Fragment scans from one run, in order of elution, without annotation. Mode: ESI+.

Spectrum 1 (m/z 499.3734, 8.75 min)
67.925; 10
71.914; 10
107.042; 17
114.868; 9
129.069; 8
144.081; 10
145.095; 12
147.113; 9
151.069; 8
162.125; 15
163.047; 8
163.110; 43
164.119; 9
178.084; 8
180.134; 8
181.121; 19
181.148; 9
184.894; 9
188.108; 19
190.119; 55
191.119; 10
208.133; 34
209.113; 20
216.096; 11
218.117; 23
234.108; 45
236.125; 100
237.127; 35
247.092; 12
252.117; 41
254.135; 42
254.168; 14
255.137; 12
283.211; 10
292.193; 8
310.204; 10

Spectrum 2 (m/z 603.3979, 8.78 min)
79.051; 10
124.082; 10
161.076; 10
169.096; 9
185.882; 9
205.104; 10
207.128; 12
218.918; 10
223.151; 15
231.143; 10
234.114; 10
250.138; 9
254.144; 10
264.268; 11
306.204; 11
308.179; 9
311.286; 12
313.084; 10
335.213; 15
345.175; 11
355.230; 10
361.202; 23
387.257; 10
390.189; 17
390.217; 10
408.236; 12
409.266; 10
410.291; 9
491.273; 24
492.264; 12
521.392; 16
543.382; 12
559.487; 10
561.388; 10
601.428; 9
603.396; 100

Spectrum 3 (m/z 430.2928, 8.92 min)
111.040; 5
111.077; 3
121.060; 3
139.068; 3
139.090; 4
149.056; 6
149.084; 4
153.081; 3
155.100; 4
167.071; 7
184.067; 3
194.120; 4
195.066; 4
195.091; 3
195.132; 3
196.067; 3
196.120; 4
197.068; 3
215.067; 4
220.134; 3
228.945; 4
243.170; 3
245.099; 3
262.098; 3
269.139; 2
283.258; 4
296.295; 2
314.264; 5
318.166; 43
318.227; 3
319.170; 3
375.230; 2
410.367; 3
427.323; 3
428.343; 4
430.293; 100

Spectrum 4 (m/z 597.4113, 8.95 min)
101.066; 10
119.045; 5
146.104; 5
147.069; 8
152.102; 9
163.070; 8
175.146; 6
179.032; 5
183.115; 5
184.069; 6
201.148; 8
219.136; 11
228.137; 36
228.164; 7
229.120; 16
229.142; 8
238.125; 8
240.111; 5
246.148; 30
247.149; 21
254.096; 5
256.133; 12
274.143; 39
275.147; 13
276.148; 5
292.154; 100
293.154; 21
294.160; 7
310.166; 27
311.164; 7
334.165; 8
348.216; 8
366.226; 25
367.218; 7
408.232; 5
409.231; 7

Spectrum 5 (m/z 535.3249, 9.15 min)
121.023; 13
147.108; 14
149.058; 13
165.051; 14
168.071; 13
174.135; 13
178.118; 13
183.061; 15
184.064; 16
185.084; 14
186.078; 16
192.107; 13
192.138; 15
195.063; 18
204.138; 23
210.074; 14
213.071; 37
214.084; 15
215.972; 14
218.933; 13
226.121; 21
232.133; 13
236.127; 35
248.127; 14
265.276; 14
277.119; 17
282.276; 20
341.235; 14
362.165; 13
387.168; 15
404.210; 16
423.204; 23
449.254; 13
478.397; 13
479.264; 25
535.326; 100

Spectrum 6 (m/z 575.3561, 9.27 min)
93.061; 14
101.064; 11
127.069; 11
140.983; 13
147.064; 10
162.054; 13
163.052; 10
178.084; 11
179.098; 10
189.089; 11
205.086; 23
208.104; 12
226.949; 10
235.091; 10
245.098; 10
250.946; 13
251.091; 37
252.093; 16
269.103; 32
281.034; 9
291.080; 14
325.204; 10
363.243; 11
403.209; 49
404.214; 18
460.306; 11
461.285; 11
462.294; 14
463.231; 34
464.227; 9
466.282; 11
515.328; 31
536.550; 9
572.380; 11
573.411; 23
575.356; 100

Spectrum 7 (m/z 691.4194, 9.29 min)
107.043; 4
108.052; 4
139.085; 4
147.096; 4
150.132; 4
155.006; 4
184.069; 10
219.174; 7
227.180; 4
233.166; 6
249.183; 4
273.090; 4
279.124; 10
280.126; 8
281.134; 4
299.118; 5
322.214; 4
331.169; 5
331.218; 4
357.245; 4
389.244; 4
399.225; 4
399.285; 5
409.160; 5
435.278; 4
445.191; 6
446.187; 6
549.498; 4
550.523; 4
590.558; 4
626.678; 4
635.382; 5
650.168; 4
688.444; 4
689.224; 4
691.417; 100

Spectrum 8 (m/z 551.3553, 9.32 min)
81.045; 10
95.078; 11
121.060; 11
139.073; 10
167.066; 11
179.071; 18
179.123; 16
185.079; 75
187.071; 20
189.088; 12
191.163; 11
202.124; 11
205.082; 29
207.069; 16
223.090; 15
224.104; 11
225.075; 27
225.121; 11
226.079; 10
233.076; 10
237.147; 12
250.144; 21
251.089; 59
251.131; 15
266.129; 10
267.079; 14
269.100; 13
295.136; 10
327.102; 15
379.209; 16
437.217; 22
439.235; 22
489.314; 14
491.337; 19
549.343; 59
551.354; 100

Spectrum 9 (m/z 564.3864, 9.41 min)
67.922; 16
105.001; 15
119.093; 12
128.066; 12
129.085; 13
151.072; 14
155.122; 13
163.108; 15
174.129; 13
190.021; 13
195.011; 14
195.136; 15
197.075; 29
239.150; 18
241.137; 13
256.112; 13
258.130; 60
280.116; 25
311.363; 19
367.038; 13
370.260; 48
371.257; 21
392.238; 19
392.292; 19
393.245; 27
433.174; 14
434.291; 13
444.043; 17
452.258; 14
453.259; 21
482.386; 45
483.390; 17
504.365; 61
537.388; 14
545.372; 13
564.386; 100

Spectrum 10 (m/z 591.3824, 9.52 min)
96.086; 24
121.099; 23
161.202; 19
188.140; 20
195.964; 17
203.121; 21
209.071; 21
222.106; 26
226.093; 18
226.945; 17
247.144; 23
248.132; 18
267.126; 19
301.125; 18
310.306; 31
311.138; 21
320.150; 17
342.159; 18
342.965; 20
367.131; 19
369.181; 21
385.011; 21
388.282; 21
418.217; 20
462.242; 26
463.308; 22
478.265; 34
478.298; 17
479.260; 37
531.361; 21
532.355; 20
546.434; 17
589.372; 30
589.415; 18
589.490; 17
591.387; 100

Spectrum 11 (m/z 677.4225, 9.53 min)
80.947; 11
121.062; 9
151.003; 11
159.084; 9
163.094; 10
164.108; 9
181.027; 10
207.104; 11
233.075; 9
243.008; 9
280.087; 11
282.101; 10
297.100; 14
300.119; 10
306.172; 10
346.173; 14
393.158; 11
447.498; 10
495.262; 28
504.320; 10
505.275; 30
505.339; 11
506.284; 12
514.451; 9
551.332; 22
552.340; 11
563.287; 9
565.298; 22
566.294; 11
603.350; 10
607.394; 13
608.393; 17
663.458; 18
674.403; 12
674.451; 12
677.421; 100

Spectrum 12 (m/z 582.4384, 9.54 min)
101.062; 6
146.927; 6
154.047; 7
156.154; 6
177.058; 6
179.064; 5
180.891; 7
181.048; 19
182.041; 6
187.111; 5
195.005; 8
195.094; 6
199.127; 5
203.062; 5
207.059; 7
209.076; 10
210.122; 12
221.088; 7
233.123; 6
235.067; 6
238.105; 100
239.101; 10
253.062; 7
255.228; 5
256.116; 12
267.124; 6
282.091; 7
283.247; 7
302.145; 8
312.181; 5
360.143; 6
368.243; 11
379.167; 6
523.408; 6
553.526; 6
579.392; 11

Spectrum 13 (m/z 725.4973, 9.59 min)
101.064; 19
117.974; 14
184.071; 36
185.071; 13
260.161; 18
272.163; 32
277.150; 42
279.127; 13
282.144; 18
282.174; 13
300.160; 28
304.158; 22
306.167; 33
318.177; 17
324.181; 23
328.153; 29
346.166; 100
347.163; 42
348.158; 17
361.211; 24
364.177; 54
365.174; 15
366.191; 13
380.219; 17
402.224; 26
420.241; 24
422.234; 20
468.318; 15
476.293; 22
551.368; 13
560.388; 16
605.549; 16
663.496; 23
670.415; 19
685.436; 80
686.440; 28

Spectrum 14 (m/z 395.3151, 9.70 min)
63.884; 12
77.030; 15
79.046; 9
81.063; 15
83.044; 12
97.059; 21
104.007; 10
107.047; 12
107.081; 11
111.151; 11
124.998; 12
125.055; 100
125.091; 16
135.039; 71
136.925; 6
139.134; 19
145.988; 6
153.051; 71
154.049; 16
163.151; 12
165.048; 8
167.065; 11
171.061; 19
171.110; 8
172.063; 11
184.070; 9
209.189; 8
229.137; 12
237.116; 5
259.213; 7
270.151; 6
325.172; 7
337.141; 7
348.755; 9
393.301; 5

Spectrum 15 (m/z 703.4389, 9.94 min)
83.080; 11
109.100; 10
169.031; 8
183.205; 10
184.074; 27
184.101; 10
185.066; 9
197.224; 9
198.101; 10
200.121; 9
231.082; 9
265.259; 14
280.307; 11
292.981; 9
305.108; 18
306.100; 12
323.108; 18
323.167; 9
333.265; 9
339.296; 22
340.292; 12
361.319; 11
419.171; 24
487.358; 10
508.251; 9
531.306; 16
563.512; 15
564.493; 12
591.314; 20
593.309; 9
605.550; 10
643.422; 15
644.423; 9
700.476; 9
701.501; 20
703.440; 100

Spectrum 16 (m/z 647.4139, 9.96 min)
101.069; 6
105.058; 6
130.846; 6
142.126; 6
160.081; 6
177.093; 6
182.048; 6
207.103; 9
216.164; 6
217.120; 10
235.132; 25
253.137; 6
263.125; 20
269.097; 8
281.138; 26
281.177; 5
282.152; 10
299.146; 15
306.148; 6
381.257; 6
391.289; 7
408.200; 7
417.258; 6
427.233; 8
431.244; 6
436.270; 7
475.267; 13
486.350; 7
493.332; 6
535.291; 9
587.385; 24
587.509; 6
588.392; 9
644.434; 8
645.464; 9
647.414; 100

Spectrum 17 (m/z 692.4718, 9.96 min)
87.037; 8
175.038; 8
200.096; 8
207.208; 8
226.940; 7
228.083; 11
230.258; 7
284.146; 24
321.237; 7
322.200; 9
360.148; 13
377.265; 13
378.212; 9
386.222; 10
432.330; 6
450.275; 9
477.344; 7
487.361; 8
499.339; 8
500.346; 7
504.767; 7
519.286; 6
520.321; 12
520.378; 15
580.344; 8
581.350; 10
610.470; 22
612.474; 9
632.448; 48
632.559; 7
633.453; 35
634.451; 11
689.471; 8
689.518; 6
690.525; 13
692.470; 100

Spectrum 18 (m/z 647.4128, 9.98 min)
93.061; 8
99.085; 9
179.105; 12
184.884; 8
199.112; 8
216.135; 8
230.946; 8
235.129; 39
236.148; 8
246.122; 9
252.103; 8
261.169; 8
263.127; 23
265.188; 10
269.142; 9
271.125; 9
281.136; 32
282.139; 22
290.201; 8
293.186; 9
299.149; 15
318.240; 8
341.168; 9
341.315; 8
475.263; 16
482.439; 8
526.176; 9
528.404; 9
535.293; 10
538.339; 8
577.381; 10
587.396; 40
645.425; 8
645.447; 11
645.499; 15
647.415; 100

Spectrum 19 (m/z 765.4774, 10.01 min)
101.065; 27
105.068; 11
124.998; 11
136.107; 11
164.003; 13
168.071; 11
184.070; 100
247.098; 12
265.108; 16
266.105; 19
277.109; 17
282.272; 12
283.116; 28
323.112; 20
363.266; 15
372.171; 11
379.245; 14
401.214; 12
479.335; 14
486.353; 13
511.349; 13
578.373; 12
591.520; 18
593.322; 14
606.547; 12
643.419; 11
663.493; 17
704.426; 14
705.447; 13
725.489; 12
761.502; 16
761.568; 16
762.493; 23
762.600; 18
763.462; 51
765.474; 65

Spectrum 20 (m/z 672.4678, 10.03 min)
132.097; 14
153.077; 17
164.156; 14
189.014; 14
189.088; 19
217.082; 27
235.095; 28
236.098; 25
237.075; 32
237.123; 13
239.091; 51
259.166; 13
261.072; 48
274.178; 15
279.085; 100
280.087; 20
284.156; 17
289.140; 20
290.137; 21
291.146; 14
297.095; 39
298.101; 14
313.166; 38
314.166; 22
319.142; 15
323.111; 16
325.168; 13
335.151; 15
340.101; 13
353.159; 60
369.231; 17
394.260; 15
409.222; 18
459.316; 16
595.406; 14
669.496; 20

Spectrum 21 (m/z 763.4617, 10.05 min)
101.064; 7
104.098; 7
107.081; 7
124.081; 8
127.102; 6
137.090; 6
146.975; 6
168.032; 7
181.959; 7
184.071; 100
185.075; 21
210.079; 7
219.102; 7
232.092; 6
237.109; 20
265.102; 10
277.148; 6
282.164; 6
290.279; 6
292.145; 6
310.315; 7
323.107; 13
364.172; 6
379.969; 6
389.196; 6
503.035; 8
592.399; 7
593.314; 8
700.487; 8
703.440; 8
704.444; 8
760.494; 10
760.567; 19
761.512; 18
761.562; 12
763.466; 31

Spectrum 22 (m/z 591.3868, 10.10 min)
123.074; 7
136.074; 3
139.071; 12
164.076; 4
165.050; 5
167.068; 10
169.084; 3
176.155; 3
181.046; 6
185.080; 7
193.048; 9
195.060; 5
211.057; 11
212.055; 4
213.073; 59
214.078; 10
225.108; 4
229.070; 4
253.072; 4
269.135; 8
285.127; 4
288.146; 6
309.126; 4
310.308; 5
318.188; 4
325.193; 4
380.988; 3
479.261; 21
480.269; 4
481.280; 8
531.366; 5
532.369; 7
533.392; 5
534.392; 4
535.320; 8
591.386; 100

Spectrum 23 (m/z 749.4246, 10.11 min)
83.042; 12
101.068; 10
125.000; 11
133.102; 11
165.107; 10
184.070; 100
233.151; 10
267.126; 12
275.157; 11
306.172; 11
317.248; 10
334.158; 15
365.201; 10
373.209; 11
390.267; 10
399.193; 9
408.238; 10
415.176; 52
416.181; 10
434.192; 10
471.237; 34
472.237; 15
473.240; 12
491.306; 9
522.930; 11
527.304; 50
528.307; 23
567.010; 12
573.352; 10
605.546; 18
605.706; 10
606.525; 10
619.294; 27
686.467; 11
745.496; 19
746.583; 11

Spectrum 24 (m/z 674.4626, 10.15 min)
98.919; 9
195.100; 8
205.084; 9
208.127; 8
220.126; 12
235.096; 8
238.920; 8
239.088; 19
248.128; 12
251.149; 10
255.086; 12
257.098; 15
276.118; 15
279.083; 17
292.111; 8
293.177; 23
294.134; 29
295.131; 10
295.177; 8
296.137; 10
335.220; 35
336.227; 10
361.231; 8
375.191; 9
391.277; 47
392.284; 10
421.253; 32
506.211; 8
533.379; 8
560.306; 8
611.484; 8
614.456; 10
615.424; 8
671.450; 17
672.452; 28
674.459; 100

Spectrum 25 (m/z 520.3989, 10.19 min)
57.001; 4
119.082; 4
121.097; 6
122.064; 4
133.097; 4
149.092; 13
150.094; 4
163.107; 9
188.106; 4
189.080; 4
190.117; 12
191.103; 34
192.107; 8
208.127; 9
209.112; 11
219.100; 11
228.223; 4
232.132; 13
236.126; 6
250.142; 100
251.142; 25
252.147; 4
254.134; 6
278.138; 40
279.137; 18
296.148; 22
297.156; 5
362.269; 5
390.262; 5
406.258; 4
408.270; 24
409.271; 8
418.302; 4
437.358; 4
459.340; 5
520.398; 44

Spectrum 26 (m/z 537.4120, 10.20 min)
81.065; 10
143.139; 6
149.130; 6
153.012; 9
164.926; 6
184.885; 6
197.114; 13
225.215; 5
226.895; 9
239.227; 5
249.218; 5
252.122; 9
255.156; 13
256.159; 10
279.220; 7
281.323; 6
282.281; 8
282.313; 6
283.287; 15
284.302; 6
299.073; 6
299.300; 5
306.207; 6
326.305; 6
329.372; 6
332.087; 7
339.283; 6
353.190; 6
372.176; 7
381.322; 7
402.376; 7
466.431; 5
469.398; 7
472.336; 5
498.285; 5
537.412; 100

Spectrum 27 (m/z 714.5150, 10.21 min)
88.078; 11
95.078; 11
102.068; 11
113.126; 13
181.078; 12
184.063; 17
204.140; 13
205.078; 11
219.064; 14
233.082; 22
243.078; 11
246.120; 15
251.088; 14
251.195; 13
263.089; 12
264.098; 14
265.067; 15
267.088; 30
269.102; 16
270.098; 15
277.113; 11
279.085; 11
285.095; 18
287.128; 14
290.066; 15
307.081; 100
308.083; 22
325.089; 39
363.220; 12
364.206; 11
368.197; 20
381.146; 28
421.258; 16
437.219; 12
610.465; 14
712.554; 11

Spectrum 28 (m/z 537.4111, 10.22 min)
115.107; 6
132.096; 10
158.963; 9
162.049; 9
163.146; 7
184.883; 6
187.005; 7
206.116; 13
232.065; 9
252.113; 8
254.035; 6
255.158; 21
256.146; 9
267.072; 7
282.273; 18
286.835; 6
298.811; 5
299.304; 8
311.282; 8
311.370; 10
314.182; 7
356.092; 6
371.162; 5
389.337; 5
397.190; 8
440.778; 11
441.442; 5
466.380; 8
479.348; 9
514.667; 8
523.271; 6
523.434; 5
523.575; 6
535.392; 7
535.427; 6
537.413; 100

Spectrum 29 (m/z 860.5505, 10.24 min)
101.064; 15
173.079; 15
177.130; 15
186.079; 18
190.111; 15
191.089; 17
194.071; 15
195.127; 15
195.158; 15
294.150; 21
321.128; 17
330.166; 16
333.189; 15
347.168; 15
358.192; 16
361.196; 17
381.150; 14
416.226; 23
417.375; 16
423.264; 16
437.287; 18
438.252; 16
471.233; 17
579.915; 14
605.416; 20
650.598; 15
691.434; 44
691.518; 23
692.437; 21
694.545; 18
748.427; 17
774.515; 18
800.539; 15
857.569; 24
858.533; 38
860.548; 100

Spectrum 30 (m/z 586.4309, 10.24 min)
139.068; 10
149.055; 14
151.071; 16
161.059; 10
165.057; 10
177.085; 15
178.078; 10
179.068; 27
180.068; 10
183.057; 10
193.048; 34
194.057; 16
194.980; 12
195.059; 20
197.076; 17
204.094; 14
207.068; 15
208.068; 18
211.055; 89
212.059; 21
213.072; 20
214.078; 16
222.114; 10
225.074; 100
226.080; 41
227.077; 10
267.120; 28
281.133; 10
301.173; 11
335.216; 15
337.233; 16
393.979; 10
474.280; 10
476.302; 14
511.384; 10
584.585; 10

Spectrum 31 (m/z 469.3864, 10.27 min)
95.079; 7
141.129; 4
148.071; 6
156.082; 6
185.889; 5
194.991; 7
199.949; 8
201.030; 7
225.090; 7
226.108; 7
228.094; 5
235.085; 5
242.850; 3
244.050; 4
314.816; 4
330.820; 5
335.132; 7
347.701; 5
352.137; 5
354.293; 5
402.165; 5
427.359; 5
433.405; 4
453.086; 5
460.372; 5
460.704; 5
467.397; 4
469.385; 100

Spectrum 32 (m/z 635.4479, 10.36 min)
158.961; 8
162.122; 7
170.089; 9
216.091; 8
236.174; 12
241.071; 9
242.070; 9
286.992; 7
291.234; 7
338.196; 7
377.199; 7
377.264; 8
409.179; 9
411.191; 7
440.280; 7
482.533; 8
495.341; 9
503.288; 7
505.297; 9
507.220; 7
512.580; 9
521.311; 33
522.316; 8
523.318; 14
523.424; 11
524.323; 30
554.423; 7
561.386; 7
572.432; 7
589.443; 8
602.431; 8
632.471; 9
632.622; 10
633.431; 63
633.494; 19
635.446; 100

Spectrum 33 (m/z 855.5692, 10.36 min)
64.992; 13
101.066; 17
144.068; 23
164.005; 25
175.132; 13
179.124; 13
233.032; 16
265.187; 18
277.104; 13
323.299; 13
335.857; 13
369.207; 20
370.794; 13
379.244; 13
397.205; 38
416.226; 31
417.232; 13
421.259; 15
433.232; 38
434.246; 19
435.318; 16
477.323; 20
478.324; 15
508.923; 13
517.334; 17
605.399; 18
657.423; 13
663.226; 14
668.581; 15
684.418; 13
691.447; 14
787.524; 19
794.602; 18
853.591; 14
853.683; 33
855.565; 100

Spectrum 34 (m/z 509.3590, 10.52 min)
83.002; 9
84.036; 8
118.967; 8
130.066; 11
149.122; 10
162.046; 10
168.032; 11
181.040; 7
183.103; 8
184.886; 12
196.016; 11
227.179; 8
233.023; 11
249.873; 8
250.172; 8
254.983; 10
256.267; 10
280.219; 9
285.119; 8
295.098; 8
303.097; 15
311.109; 8
339.202; 10
349.267; 13
353.291; 8
397.228; 29
398.235; 8
403.824; 11
408.837; 8
426.311; 9
429.321; 8
436.750; 8
460.666; 8
469.324; 11
506.406; 8
509.359; 100

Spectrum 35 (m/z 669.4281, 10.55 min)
87.038; 10
105.064; 12
119.082; 14
119.106; 10
130.060; 12
137.092; 10
152.958; 12
153.054; 13
163.072; 11
176.060; 11
233.190; 10
250.112; 10
263.139; 11
281.117; 10
281.140; 10
298.969; 13
302.811; 10
311.310; 10
327.160; 11
344.979; 11
384.212; 10
385.304; 11
427.039; 10
427.166; 11
427.211; 13
445.168; 12
451.315; 11
502.310; 14
537.537; 14
557.305; 20
559.319; 19
587.103; 14
614.439; 29
666.487; 20
667.570; 10
669.433; 100

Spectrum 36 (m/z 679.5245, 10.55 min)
101.032; 10
107.081; 8
147.059; 9
190.021; 11
202.122; 9
214.103; 8
233.129; 8
242.123; 8
252.132; 8
255.104; 9
279.133; 41
279.203; 8
306.127; 8
307.195; 9
320.190; 9
335.204; 11
351.135; 8
362.190; 8
375.264; 8
391.257; 100
392.263; 32
393.267; 13
409.261; 23
437.370; 8
465.338; 18
466.331; 10
475.920; 8
521.394; 26
551.329; 15
567.395; 14
568.403; 8
595.473; 15
614.432; 20
619.405; 9
676.420; 10
679.524; 19

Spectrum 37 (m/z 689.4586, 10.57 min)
94.061; 19
98.067; 17
101.064; 32
124.101; 14
125.066; 12
162.047; 12
171.115; 10
179.103; 15
185.884; 17
216.930; 18
263.126; 12
279.187; 12
299.169; 13
306.200; 13
307.152; 12
309.131; 15
310.139; 13
322.120; 10
363.205; 12
367.342; 12
478.999; 12
519.365; 24
520.369; 11
523.584; 12
559.318; 13
561.518; 11
575.354; 11
578.355; 11
628.583; 13
630.447; 12
631.397; 11
633.422; 17
644.476; 12
668.541; 12
687.423; 11
689.463; 100

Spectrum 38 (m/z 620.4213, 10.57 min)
161.015; 23
171.060; 21
175.072; 24
192.024; 28
193.083; 24
194.165; 20
232.911; 19
236.098; 22
239.092; 22
246.176; 22
253.063; 38
255.924; 20
264.276; 21
285.003; 20
300.852; 21
377.238; 22
393.190; 24
407.272; 19
447.274; 19
450.365; 25
469.273; 23
475.252; 28
475.286; 22
493.274; 20
503.342; 20
506.464; 22
507.296; 79
509.305; 19
560.313; 20
560.410; 26
563.767; 21
601.481; 20
616.679; 19
617.442; 46
618.418; 20
620.419; 100

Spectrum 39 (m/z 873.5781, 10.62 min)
112.079; 11
148.931; 8
200.960; 8
219.126; 9
235.985; 10
260.161; 8
278.192; 8
308.015; 10
326.172; 9
347.924; 10
352.293; 11
354.175; 8
354.975; 8
365.144; 8
395.164; 9
405.245; 8
416.304; 9
502.919; 7
506.393; 8
527.326; 10
557.522; 10
572.391; 8
574.495; 8
589.587; 8
669.457; 8
687.971; 9
746.503; 7
753.258; 9
791.580; 10
792.573; 10
811.610; 7
813.565; 13
859.889; 8
871.152; 8
871.516; 10
873.581; 100

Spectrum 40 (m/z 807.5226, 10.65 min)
120.964; 11
130.096; 10
155.008; 11
157.124; 10
184.069; 33
185.071; 11
190.021; 10
203.126; 10
216.173; 12
233.175; 12
247.098; 10
295.170; 13
298.980; 9
299.293; 9
302.210; 11
309.213; 11
311.114; 30
312.114; 9
319.121; 11
325.882; 10
347.328; 11
367.170; 10
374.161; 17
391.384; 10
394.221; 11
459.819; 9
669.432; 9
693.368; 13
703.486; 10
745.484; 10
747.499; 23
748.480; 9
803.537; 19
804.555; 18
805.507; 50
807.522; 100

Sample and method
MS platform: maXis
Study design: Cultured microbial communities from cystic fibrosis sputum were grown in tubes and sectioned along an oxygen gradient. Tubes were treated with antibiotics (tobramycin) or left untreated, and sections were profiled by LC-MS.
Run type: blank
Study: 3D WinCF Tubes
